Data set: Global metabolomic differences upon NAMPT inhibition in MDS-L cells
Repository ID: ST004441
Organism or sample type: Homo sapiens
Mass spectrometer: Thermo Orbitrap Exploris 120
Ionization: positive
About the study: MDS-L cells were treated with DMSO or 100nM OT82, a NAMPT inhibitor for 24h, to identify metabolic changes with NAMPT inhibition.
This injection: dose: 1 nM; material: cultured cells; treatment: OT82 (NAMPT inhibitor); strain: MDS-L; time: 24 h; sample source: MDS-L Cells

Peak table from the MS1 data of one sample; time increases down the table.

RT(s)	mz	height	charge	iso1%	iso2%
48	293.907	4.0e4	-	-	-
48	188.035	3.9e4	-	-	-
48	146.027	3.6e4	-	-	-
48	88.039	3.6e4	-	-	-
48	154.086	3.3e4	-	-	-
48	348.857	3.2e4	-	-	-
48	81.017	2.8e4	-	-	-
49	123.055	4.6e5	1	6	-
49	176.055	4.2e5	-	-	-
49	198.037	1.9e5	-	-	-
49	220.019	1.4e5	-	-	-
49	166.053	1.2e5	-	-	-
49	165.055	1.2e5	-	-	-
49	158.045	1.1e5	-	-	-
49	134.045	9.3e4	-	-	-
49	215.016	8.2e4	-	-	-
49	392.821	5.0e4	-	-	-
49	231.904	4.7e4	-	-	-
49	180.069	3.5e4	-	-	-
49	339.978	2.9e4	-	-	-
49	129.052	1.2e5	-	-	-
49	146.165	1.6e5	-	-	-
49	131.930	1.4e5	-	-	-
49	201.927	1.4e5	-	-	-
49	251.889	7.6e4	-	-	-
49	330.821	5.6e4	-	-	-
49	313.889	4.0e4	-	-	-
49	270.818	3.6e4	-	-	-
49	203.223	3.1e4	-	-	-
50	178.949	3.2e4	-	-	-
50	149.940	1.4e5	-	-	-
50	229.907	1.4e5	-	-	-
50	151.937	5.1e4	-	-	-
50	133.927	4.6e4	-	-	-
50	170.961	4.3e4	-	-	-
50	90.007	3.6e4	-	-	-
50	133.930	3.2e4	-	-	-
50	450.019	5.0e4	-	-	-
50	177.952	3.6e4	-	-	-
50	151.941	3.1e4	-	-	-
51	218.984	6.5e4	-	-	-
51	203.007	3.1e4	-	-	-
51	428.037	2.0e5	-	-	-
51	145.990	3.2e4	-	-	-
52	175.955	1.0e5	-	-	-
52	176.952	6.0e4	-	-	-
52	110.522	5.0e4	-	-	-
52	134.039	4.1e4	-	-	-
52	224.948	1.7e5	-	-	-
52	236.957	1.6e5	-	-	-
52	228.899	4.0e4	-	-	-
52	177.008	3.0e4	-	-	-
52	182.029	1.0e5	-	-	-
52	203.975	3.9e4	-	-	-
52	176.954	3.7e4	-	-	-
52	90.008	7.5e4	-	-	-
52	91.027	4.5e4	-	-	-
53	330.073	2.2e5	1	10	-
53	105.520	7.2e4	-	-	-
53	234.957	1.6e5	-	-	-
53	211.941	1.5e5	-	-	-
53	127.979	6.4e4	-	-	-
53	166.053	1.4e5	-	-	-
53	150.058	6.6e4	-	-	-
53	237.955	6.2e4	-	-	-
53	613.160	5.4e4	-	-	-
53	158.998	3.3e4	-	-	-
53	176.055	2.0e5	-	-	-
53	148.043	1.8e5	-	-	-
53	307.585	1.6e5	-	-	-
53	198.037	1.2e5	-	-	-
53	158.045	6.5e4	-	-	-
53	117.982	3.6e4	-	-	-
53	230.982	2.8e4	-	-	-
54	215.016	7.2e4	-	-	-
54	110.522	6.9e4	-	-	-
54	134.045	5.6e4	-	-	-
54	140.987	3.9e4	-	-	-
54	119.001	3.2e4	-	-	-
54	195.930	2.7e4	-	-	-
54	193.930	2.8e5	-	-	-
54	195.968	1.1e5	-	-	-
54	139.050	1.1e5	-	-	-
54	213.941	5.8e4	-	-	-
54	190.071	5.5e4	-	-	-
54	129.052	5.4e4	-	-	-
54	168.983	4.5e4	-	-	-
54	194.938	4.3e4	-	-	-
54	349.118	3.8e4	-	-	-
54	90.008	1.1e5	-	-	-
54	448.291	1.1e5	1	27	-
54	212.053	4.3e4	-	-	-
55	165.055	1.3e5	-	-	-
55	177.958	5.6e4	-	-	-
55	101.012	5.4e4	-	-	-
55	136.076	5.0e4	-	-	-
55	133.515	4.1e4	-	-	-
55	183.988	3.3e4	-	-	-
55	330.163	8.3e4	-	-	-
55	238.952	6.2e4	-	-	-
55	344.059	5.9e4	-	-	-
56	261.491	9.3e4	-	-	-
56	170.488	2.9e4	-	-	-
57	179.991	3.1e4	-	-	-
57	126.987	6.0e4	-	-	-
57	271.899	2.9e4	-	-	-
57	133.105	4.6e5	1	6	-
57	526.954	4.1e4	-	-	-
58	322.077	1.4e5	-	-	-
58	136.062	1.0e5	-	-	-
58	122.068	5.5e4	-	-	-
58	289.966	4.6e4	-	-	-
58	101.012	5.4e4	-	-	-
59	91.006	2.4e5	-	-	-
59	129.055	7.4e4	-	-	-
59	162.993	6.4e4	-	-	-
59	168.013	8.2e4	-	-	-
59	78.999	8.0e4	-	-	-
59	273.097	7.9e4	-	-	-
59	260.391	6.1e4	-	-	-
59	273.892	5.1e4	-	-	-
59	465.806	3.8e4	-	-	-
59	527.834	3.4e4	-	-	-
59	175.942	3.5e5	-	-	-
59	190.988	3.3e5	-	-	-
59	485.812	2.8e5	1	17	-
59	126.972	2.7e5	-	-	-
59	467.801	2.4e5	1	21	-
59	257.902	2.2e5	-	-	-
59	137.988	1.7e5	-	-	-
59	142.966	1.6e5	-	-	-
59	170.982	1.5e5	-	-	-
59	231.916	1.4e5	-	-	-
59	144.982	1.3e5	-	-	-
59	305.098	1.3e5	1	12	-
59	186.993	1.3e5	-	-	-
59	128.951	8.3e4	-	-	-
59	508.828	7.2e4	-	-	-
59	319.955	6.4e4	-	-	-
59	169.977	5.5e4	-	-	-
59	238.431	4.9e4	-	-	-
59	483.817	4.8e4	-	-	-
59	256.904	4.3e4	-	-	-
59	184.947	3.8e4	-	-	-
59	177.477	3.4e4	-	-	-
59	484.828	3.2e4	-	-	-
59	327.860	3.1e4	-	-	-
59	133.099	2.9e4	-	-	-
59	185.983	1.7e5	-	-	-
59	238.928	1.5e5	-	-	-
59	214.004	1.3e5	-	-	-
59	110.522	1.0e5	-	-	-
59	355.855	7.3e4	-	-	-
59	112.520	6.4e4	-	-	-
59	173.977	5.9e4	-	-	-
59	182.962	5.8e4	-	-	-
59	186.009	5.5e4	-	-	-
59	299.889	4.5e4	-	-	-
59	466.818	4.4e4	-	-	-
59	252.944	4.0e4	-	-	-
59	231.019	3.2e4	-	-	-
59	119.029	3.0e4	-	-	-
60	345.894	7.1e4	-	-	-
60	327.080	6.2e4	-	-	-
60	490.818	3.5e4	-	-	-
60	187.959	3.2e4	-	-	-
60	69.070	4.9e4	-	-	-
60	362.226	4.2e4	-	-	-
60	110.522	1.0e5	-	-	-
60	174.944	5.5e4	-	-	-
60	113.035	3.1e4	-	-	-
61	331.916	2.8e4	-	-	-
61	129.055	5.4e4	-	-	-
62	151.096	5.7e4	-	-	-
62	114.027	3.1e4	-	-	-
62	369.352	4.0e4	-	-	-
62	159.113	3.9e4	-	-	-
62	194.118	7.6e4	-	-	-
62	128.107	2.8e4	-	-	-
63	198.053	3.2e4	-	-	-
63	203.008	8.3e4	-	-	-
63	101.012	6.8e4	-	-	-
63	162.058	6.7e4	-	-	-
63	100.513	6.1e4	-	-	-
63	163.133	2.8e4	-	-	-
63	218.139	6.0e4	-	-	-
64	181.026	1.1e5	-	-	-
64	83.536	1.0e5	-	-	-
64	181.996	3.1e4	-	-	-
64	120.027	3.6e4	-	-	-
64	88.503	5.0e4	-	-	-
64	142.962	2.9e4	-	-	-
65	114.526	3.6e4	-	-	-
65	187.959	3.4e4	-	-	-
65	173.078	2.6e5	-	-	-
65	153.998	7.1e4	-	-	-
65	232.980	6.4e4	-	-	-
65	101.010	5.0e4	-	-	-
66	99.014	4.2e5	-	-	-
66	112.520	5.9e4	-	-	-
